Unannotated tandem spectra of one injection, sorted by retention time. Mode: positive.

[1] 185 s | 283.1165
	135.0805   290
	149.0963   330
	159.0807   330
	163.0755   375
	173.0962   348
	177.0544   365
	177.0909   509
	191.1063   359
	205.0491   348
	205.0858   404
	219.1012   452
	223.0604   354
	237.1115   410
	247.0956   314
	247.1321   297
	265.1083   530
	265.1446   290
	283.1156   999

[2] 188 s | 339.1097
	137.0602   530
	173.0967   546
	215.1071   527
	222.1125   673
	224.1285   912
	233.0815   460
	233.1171   507
	243.1019   562
	261.0757   589
	261.1128   443
	275.0939   649
	293.1022   581
	303.1237   561
	307.0836   494
	307.1286   506
	321.0996   678
	321.1366   683
	339.1052   999

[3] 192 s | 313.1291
	133.1014   493
	147.0809   503
	151.0756   433
	161.0961   561
	175.0757   642
	177.0915   441
	189.0916   718
	193.0495   429
	193.0850   495
	203.1067   550
	207.1015   593
	217.0861   724
	231.1017   524
	235.0609   565
	235.0966   999
	249.1113   678
	277.1078   624
	295.1221   527

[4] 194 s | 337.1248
	164.0707   102
	175.0755   68
	185.0962   68
	213.0914   68
	227.1071   72
	231.0659   79
	245.1149   77
	259.0608   73
	259.0985   106
	273.1132   86
	277.0711   68
	291.1241   74
	301.1094   76
	305.1126   137
	307.0717   105
	319.0829   74
	319.1206   193
	337.1214   999

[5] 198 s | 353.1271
	173.0963   275
	187.0759   326
	187.1114   267
	201.0915   282
	215.1064   306
	229.0861   296
	243.1004   291
	247.0957   349
	257.0817   250
	275.0548   294
	275.0918   316
	289.1093   321
	289.1395   289
	317.1392   346
	321.1039   326
	335.1140   552
	335.1514   287
	353.1225   999

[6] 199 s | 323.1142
	98.0606   332
	116.0712   341
	120.0812   538
	158.0816   315
	175.0758   251
	189.0909   291
	203.0704   293
	203.1064   257
	217.0852   382
	217.1206   280
	245.0447   269
	245.0792   341
	259.1325   334
	263.0950   249
	277.1079   293
	305.1035   450
	305.1410   417
	323.1124   999

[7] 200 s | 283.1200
	119.0860   578
	135.0806   650
	161.0961   491
	163.0755   772
	177.0913   812
	191.0699   524
	191.1071   620
	195.1019   597
	205.0436   994
	205.0855   815
	219.1016   739
	223.0954   643
	233.0402   644
	237.1112   575
	247.1333   505
	265.1079   857
	265.1436   654
	283.1171   999

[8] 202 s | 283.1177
	133.1016   476
	149.0962   456
	159.1172   449
	163.0753   582
	173.0966   456
	177.0913   871
	191.0701   452
	191.1070   442
	205.0853   999
	219.1013   686
	219.1377   430
	223.0601   478
	223.0958   590
	233.0810   457
	237.1122   541
	265.1075   695
	265.1440   459
	283.1171   708

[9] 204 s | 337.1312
	99.0446   312
	135.0806   176
	163.0757   165
	199.1121   180
	203.1064   225
	213.0918   174
	217.0840   178
	231.1006   279
	245.1198   205
	259.0967   200
	273.1142   259
	291.1280   201
	301.1097   190
	301.1455   202
	305.1115   228
	319.1206   366
	319.1577   313
	337.1339   999

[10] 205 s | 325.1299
	159.0806   396
	161.0962   398
	173.0962   597
	177.0909   407
	187.1116   402
	191.0702   448
	201.0906   469
	205.0861   464
	215.1069   406
	219.1015   669
	233.0800   438
	247.0598   446
	247.0960   760
	261.1124   616
	279.1234   606
	289.1440   436
	307.1187   875
	325.1272   999

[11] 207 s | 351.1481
	175.0754   175
	182.0813   258
	185.0960   192
	199.1125   216
	217.0859   189
	227.1066   256
	231.1009   175
	241.1223   202
	245.1165   216
	273.1133   258
	287.1287   308
	291.1235   214
	305.1391   242
	315.1230   206
	319.1272   297
	333.0980   180
	333.1344   383
	351.1447   999

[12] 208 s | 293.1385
	173.0963   398
	187.0755   371
	187.1115   399
	201.0914   328
	205.0855   307
	215.0705   344
	215.1064   366
	219.0651   297
	229.1221   298
	233.0445   346
	233.0799   458
	233.1155   363
	247.0957   387
	261.0782   380
	275.0560   321
	275.0947   344
	275.1295   497
	293.1372   999

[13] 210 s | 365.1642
	199.1116   297
	227.1056   300
	241.1219   269
	245.1178   223
	259.0618   227
	259.0930   309
	269.1182   289
	287.0939   271
	287.1280   284
	301.1448   361
	305.1059   292
	319.1221   348
	329.1391   321
	333.1034   237
	333.1454   276
	347.1141   394
	347.1493   402
	365.1596   999

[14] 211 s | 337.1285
	175.0757   266
	185.0964   263
	189.0917   250
	217.0859   308
	231.1013   356
	245.1163   345
	259.0616   274
	259.0946   427
	273.1131   351
	273.1467   325
	277.1088   262
	291.1599   244
	301.1082   260
	301.1442   320
	305.1078   294
	319.1183   473
	319.1549   633
	337.1273   999

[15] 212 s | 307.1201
	152.0705   231
	173.0965   310
	187.0756   237
	201.0911   308
	201.1275   200
	215.1076   210
	229.0859   323
	229.1215   220
	243.1007   263
	243.1378   274
	247.0602   219
	247.0952   326
	261.1119   247
	271.1346   237
	289.0729   223
	289.1102   321
	289.1425   280
	307.1194   999

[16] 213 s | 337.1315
	189.0914   253
	203.1067   223
	213.0915   228
	213.1277   251
	217.0862   282
	231.0649   234
	231.1014   335
	241.1237   256
	259.0592   239
	259.0962   369
	259.1325   254
	273.1133   287
	273.1446   220
	291.1235   257
	301.1440   328
	319.1186   446
	319.1550   372
	337.1277   999

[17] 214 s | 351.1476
	161.0965   200
	185.0964   190
	199.1115   227
	227.1074   216
	231.1014   232
	245.1178   220
	255.1012   210
	259.0966   211
	273.0782   192
	273.1148   266
	287.1305   282
	305.1406   281
	315.1246   185
	315.1613   206
	319.1254   237
	333.1367   413
	333.1712   188
	351.1445   999

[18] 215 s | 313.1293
	93.0706   887
	121.1018   719
	161.0601   480
	161.0965   555
	175.0754   844
	189.0912   926
	193.0499   702
	193.0857   710
	203.0707   536
	207.1017   622
	221.0806   579
	235.0962   999
	249.1117   500
	253.1061   623
	263.0931   632
	281.1031   701
	295.1192   548
	313.1259   573

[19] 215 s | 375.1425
	105.0705   225
	113.0602   200
	123.0809   198
	125.0600   193
	137.0600   282
	149.0602   253
	153.0552   210
	175.0756   254
	191.0709   190
	193.0864   192
	195.0658   218
	207.1010   395
	269.1185   195
	297.0764   211
	329.1418   200
	357.1344   372
	358.2375   542
	375.1458   999

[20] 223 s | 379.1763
	227.1069   254
	241.0868   274
	241.1224   285
	255.1013   307
	255.1394   263
	283.1331   281
	287.1298   274
	297.1499   281
	301.0717   246
	301.1451   357
	315.1600   345
	319.1206   289
	333.1697   250
	343.1543   365
	347.1178   304
	361.1281   322
	361.1659   581
	379.1733   999

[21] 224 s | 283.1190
	135.0806   548
	149.0963   536
	163.0754   917
	177.0547   598
	177.0912   916
	191.0705   992
	191.1065   596
	205.0862   960
	205.1227   641
	219.1020   484
	219.1379   538
	223.0613   535
	223.0961   999
	247.1333   536
	251.0912   754
	265.1079   606
	265.1439   585
	283.1172   764

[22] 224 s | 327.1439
	133.1013   529
	135.0808   950
	137.0599   665
	154.1228   529
	161.0962   612
	163.0758   694
	175.0753   578
	189.0911   766
	203.1069   703
	207.0658   541
	207.1020   650
	217.0862   723
	231.1021   940
	235.0602   661
	235.0965   586
	249.1125   999
	277.1080   753
	309.1340   558

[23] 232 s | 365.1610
	99.0445   749
	199.1120   285
	217.0863   285
	227.1066   379
	241.1227   385
	245.0797   272
	245.1163   352
	259.0970   344
	269.1181   289
	287.0911   483
	287.1286   476
	301.1445   300
	305.1390   281
	315.1241   301
	347.0407   334
	347.1492   577
	347.1865   322
	365.1588   999

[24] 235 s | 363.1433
	161.0961   187
	215.1064   234
	243.1011   224
	257.1179   237
	271.1340   191
	285.1131   309
	285.1488   201
	299.1285   279
	299.1654   249
	303.0873   198
	303.1238   266
	303.1608   203
	317.1392   199
	317.1767   205
	331.1227   245
	345.1335   286
	345.1709   442
	363.1430   999

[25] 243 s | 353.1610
	91.0549   999
	173.0962   456
	187.1120   511
	201.0912   547
	215.1068   754
	229.1223   564
	233.0813   530
	233.1174   609
	247.0958   493
	247.1326   533
	257.1176   629
	261.1119   700
	275.1287   726
	289.1443   484
	303.1237   469
	321.1354   609
	335.1501   471
	353.1588   675

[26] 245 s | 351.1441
	185.0964   300
	203.1071   343
	213.0913   348
	217.0865   267
	227.1071   310
	231.0658   295
	231.1015   317
	245.1174   391
	259.0609   290
	259.0966   328
	259.1329   276
	273.1130   379
	273.1487   327
	291.1235   362
	319.1194   431
	333.1337   358
	333.1706   456
	351.1432   999

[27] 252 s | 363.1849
	173.0959   271
	243.1012   255
	243.1385   267
	257.1166   279
	257.1537   248
	271.1336   250
	285.1132   326
	285.1491   423
	299.1649   330
	303.1234   275
	303.1594   305
	313.1440   264
	317.1759   282
	327.1597   436
	331.1185   242
	331.1517   253
	345.1704   577
	363.1804   999

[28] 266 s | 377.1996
	107.0862   306
	163.0755   316
	201.0913   327
	201.1274   382
	239.1079   314
	257.1172   330
	271.1334   315
	299.1282   416
	299.1645   472
	303.1596   511
	317.1391   355
	331.1908   384
	341.1750   322
	345.1333   555
	345.1701   568
	359.1522   352
	359.1848   437
	377.1966   999

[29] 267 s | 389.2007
	105.0703   235
	121.0652   226
	131.0498   300
	135.0808   282
	137.0598   280
	161.0602   235
	203.0704   298
	269.1176   242
	285.1133   448
	297.1123   315
	311.1278   252
	311.1652   267
	327.1230   290
	329.1759   241
	357.1361   302
	357.1775   248
	371.1866   479
	389.1964   999

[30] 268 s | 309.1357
	161.0963   501
	171.1170   685
	175.0755   552
	175.1115   500
	189.0914   819
	189.1274   627
	203.1068   669
	217.0865   774
	217.1226   797
	231.1021   999
	231.1382   961
	249.1119   766
	249.1483   713
	259.1332   580
	277.1078   741
	277.1438   675
	291.1603   600
	309.1334   565

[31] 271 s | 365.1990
	119.0857   708
	161.0963   678
	199.1120   782
	213.0917   704
	227.1072   999
	245.1176   863
	255.1016   679
	269.0451   737
	269.1546   690
	273.1127   787
	273.1490   776
	287.1281   985
	287.1641   777
	305.1393   677
	315.1601   904
	333.1339   892
	347.1853   943
	365.1961   739

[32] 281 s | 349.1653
	119.0859   367
	135.0808   398
	173.0965   374
	187.1120   356
	201.0912   340
	215.1070   350
	229.1225   501
	243.1383   345
	257.1176   427
	271.1338   430
	271.1668   434
	275.1286   367
	285.1852   419
	289.1440   594
	317.1392   505
	331.1539   563
	331.1912   659
	349.1637   999

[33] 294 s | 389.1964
	93.0705   215
	95.0862   210
	105.0705   198
	119.0858   202
	121.0652   429
	123.0808   183
	135.0807   240
	149.0600   333
	150.0635   209
	269.1172   215
	283.1330   198
	297.1493   248
	311.1649   258
	329.1387   182
	357.1328   188
	357.1709   245
	371.1823   295
	389.1951   999

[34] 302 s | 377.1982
	107.0862   242
	109.0655   237
	129.0187   513
	131.0497   261
	133.1012   336
	157.1013   278
	239.1075   248
	239.1446   244
	267.1384   255
	281.1548   255
	285.1494   354
	299.1652   444
	303.1602   252
	317.1753   249
	327.1601   318
	345.1703   521
	359.1851   297
	377.1951   999

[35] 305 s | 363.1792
	119.0860   338
	145.1016   288
	149.0966   285
	187.1119   329
	201.1280   282
	215.1072   284
	243.1381   396
	257.1169   288
	271.1336   424
	285.1499   359
	285.1856   294
	289.1445   580
	303.1590   324
	313.1436   303
	331.1542   519
	331.1919   297
	345.2068   436
	363.1789   999

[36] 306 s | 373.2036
	93.0705   246
	95.0862   230
	109.0653   197
	119.0861   220
	133.1018   236
	159.1173   197
	161.0962   277
	173.0967   257
	187.1123   210
	281.1176   212
	295.1701   271
	313.1434   230
	313.1809   295
	341.1386   251
	341.1752   343
	355.1908   382
	355.2279   193
	373.2016   999

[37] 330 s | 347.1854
	107.0861   166
	119.0862   170
	133.1018   153
	145.1015   165
	159.1168   175
	197.1325   163
	213.1272   222
	227.1081   153
	227.1435   202
	241.1229   188
	255.1389   220
	269.1539   269
	287.1647   259
	297.1488   156
	297.1845   193
	315.1587   375
	329.2119   188
	347.1838   999

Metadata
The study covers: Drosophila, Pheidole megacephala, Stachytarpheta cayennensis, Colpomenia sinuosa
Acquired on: Q Exactive
Preparation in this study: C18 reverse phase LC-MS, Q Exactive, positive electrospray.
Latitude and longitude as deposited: 21.62 N, 158.02 W
Extract: methanol (100%)
Method: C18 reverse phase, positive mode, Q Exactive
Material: seawater dissolved organic matter
Dataset: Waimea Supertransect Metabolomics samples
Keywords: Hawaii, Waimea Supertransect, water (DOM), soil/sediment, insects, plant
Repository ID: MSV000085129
